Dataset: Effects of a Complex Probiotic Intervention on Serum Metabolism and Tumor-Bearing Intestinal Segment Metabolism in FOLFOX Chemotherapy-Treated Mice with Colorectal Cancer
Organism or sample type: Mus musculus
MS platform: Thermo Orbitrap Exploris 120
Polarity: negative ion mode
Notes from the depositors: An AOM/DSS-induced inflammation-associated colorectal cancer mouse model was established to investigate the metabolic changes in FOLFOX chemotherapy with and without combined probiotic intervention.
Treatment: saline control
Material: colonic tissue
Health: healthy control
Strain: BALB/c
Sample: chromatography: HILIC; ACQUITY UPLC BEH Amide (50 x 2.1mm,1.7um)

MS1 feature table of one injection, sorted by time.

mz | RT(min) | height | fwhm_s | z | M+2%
413.055 | 1.38 | 2.5e5 | 5 | - | -
118.014 | 1.38 | 2.3e5 | 34 | - | -
324.038 | 1.38 | 2.1e5 | 5 | - | -
871.579 | 1.38 | 2.0e5 | 6 | 1 | -
184.926 | 1.38 | 1.8e5 | 8 | - | -
427.185 | 1.38 | 1.6e5 | 6 | - | -
119.946 | 1.39 | 1.8e6 | 15 | - | -
253.092 | 1.39 | 8.0e5 | 7 | - | -
206.081 | 1.39 | 5.8e5 | 3 | - | -
572.241 | 1.39 | 4.3e5 | 3 | - | -
153.981 | 1.39 | 3.7e5 | 27 | - | -
156.004 | 1.39 | 3.6e5 | 29 | - | -
588.215 | 1.39 | 3.1e5 | 3 | - | -
98.020 | 1.39 | 2.9e5 | 5 | - | -
166.061 | 1.39 | 2.8e5 | 34 | - | -
393.194 | 1.39 | 2.2e5 | 9 | - | -
883.531 | 1.39 | 1.7e5 | 5 | - | -
774.541 | 1.39 | 1.7e5 | 10 | - | -
790.539 | 1.39 | 1.6e5 | 8 | - | -
211.946 | 1.39 | 1.4e5 | 7 | - | -
251.078 | 1.40 | 8.6e5 | 6 | 1 | -
189.112 | 1.40 | 4.5e5 | 4 | - | -
471.240 | 1.40 | 2.9e5 | 7 | - | -
194.056 | 1.40 | 2.6e5 | 33 | - | -
230.023 | 1.40 | 2.1e5 | 26 | - | -
287.054 | 1.40 | 1.9e5 | 5 | - | -
207.953 | 1.40 | 1.8e5 | 9 | - | -
177.905 | 1.40 | 1.5e5 | 7 | - | -
326.109 | 1.40 | 1.5e5 | 7 | - | -
512.267 | 1.41 | 6.3e5 | 5 | 1 | -
116.972 | 1.41 | 5.4e5 | 21 | - | -
162.939 | 1.41 | 4.3e5 | 18 | - | -
192.989 | 1.41 | 3.1e5 | 10 | - | -
171.888 | 1.41 | 2.0e5 | 10 | - | -
118.969 | 1.41 | 1.8e5 | 20 | - | -
99.021 | 1.41 | 1.8e5 | 11 | - | -
251.015 | 1.41 | 1.6e5 | 17 | - | -
173.885 | 1.41 | 1.6e5 | 9 | - | -
190.035 | 1.42 | 1.3e6 | 31 | - | -
209.948 | 1.42 | 8.5e5 | 9 | 1 | -
154.036 | 1.42 | 4.5e5 | 29 | - | -
840.574 | 1.42 | 1.9e5 | 13 | 1 | -
192.958 | 1.42 | 1.9e5 | 22 | - | -
132.946 | 1.42 | 1.8e5 | 19 | - | -
268.030 | 1.42 | 1.6e5 | 25 | - | -
226.976 | 1.42 | 1.5e5 | 11 | - | -
116.928 | 1.44 | 1.6e6 | 22 | - | -
165.019 | 1.44 | 6.1e5 | 9 | - | -
137.917 | 1.44 | 2.8e5 | 14 | - | -
267.080 | 1.44 | 1.7e5 | 7 | - | -
82.954 | 1.44 | 1.7e5 | 21 | - | -
217.034 | 1.44 | 1.5e5 | 8 | - | -
164.021 | 1.45 | 7.8e5 | 5 | - | -
259.042 | 1.45 | 5.0e5 | 4 | - | -
229.011 | 1.45 | 4.3e5 | 15 | - | -
176.980 | 1.45 | 1.8e5 | 22 | - | -
320.029 | 1.45 | 1.4e5 | 3 | - | -
282.967 | 1.46 | 9.6e5 | 5 | - | -
129.055 | 1.46 | 4.0e5 | 22 | - | -
158.033 | 1.46 | 3.0e5 | 5 | - | -
412.090 | 1.46 | 2.4e5 | 3 | - | -
140.010 | 1.46 | 2.3e5 | 6 | - | -
117.928 | 1.46 | 2.1e5 | 24 | - | -
340.925 | 1.46 | 1.7e5 | 3 | - | -
239.039 | 1.46 | 1.6e5 | 3 | - | -
283.059 | 1.46 | 1.6e5 | 3 | - | -
315.056 | 1.46 | 1.5e5 | 4 | - | -
266.993 | 1.47 | 1.3e6 | 5 | 1 | -
97.004 | 1.47 | 8.2e5 | 7 | - | -
114.030 | 1.47 | 7.8e5 | 5 | - | -
195.010 | 1.47 | 7.7e5 | 5 | - | -
94.980 | 1.47 | 7.1e5 | 32 | - | -
220.031 | 1.47 | 7.0e5 | 5 | - | -
98.021 | 1.47 | 3.5e5 | 4 | - | -
325.183 | 1.47 | 3.5e5 | 32 | - | -
214.995 | 1.47 | 2.9e5 | 5 | - | -
188.034 | 1.47 | 2.1e5 | 8 | - | -
139.006 | 1.47 | 1.9e5 | 3 | - | -
339.057 | 1.48 | 3.1e5 | 6 | - | -
500.267 | 1.48 | 2.6e5 | 3 | - | -
301.129 | 1.48 | 2.4e5 | 5 | - | -
211.027 | 1.48 | 1.8e5 | 4 | - | -
174.022 | 1.49 | 4.2e5 | 7 | - | -
279.147 | 1.49 | 3.2e5 | 7 | - | -
181.050 | 1.49 | 3.1e5 | 5 | - | -
311.167 | 1.49 | 2.1e5 | 29 | - | -
435.196 | 1.49 | 1.5e5 | 3 | - | -
192.066 | 1.50 | 4.9e5 | 4 | - | -
315.122 | 1.50 | 3.9e5 | 5 | - | -
197.012 | 1.50 | 3.6e5 | 9 | - | -
407.219 | 1.50 | 1.7e5 | 5 | - | -
193.071 | 1.50 | 1.4e5 | 10 | - | -
371.242 | 1.51 | 6.5e5 | 7 | 1 | -
102.019 | 1.51 | 6.2e5 | 30 | - | -
390.200 | 1.51 | 1.5e5 | 5 | - | -
162.041 | 1.52 | 4.9e5 | 7 | - | -
565.322 | 1.52 | 4.5e5 | 5 | - | -
107.050 | 1.52 | 4.0e5 | 4 | - | -
434.238 | 1.52 | 2.0e5 | 5 | - | -
543.317 | 1.53 | 1.6e6 | 7 | 1 | -
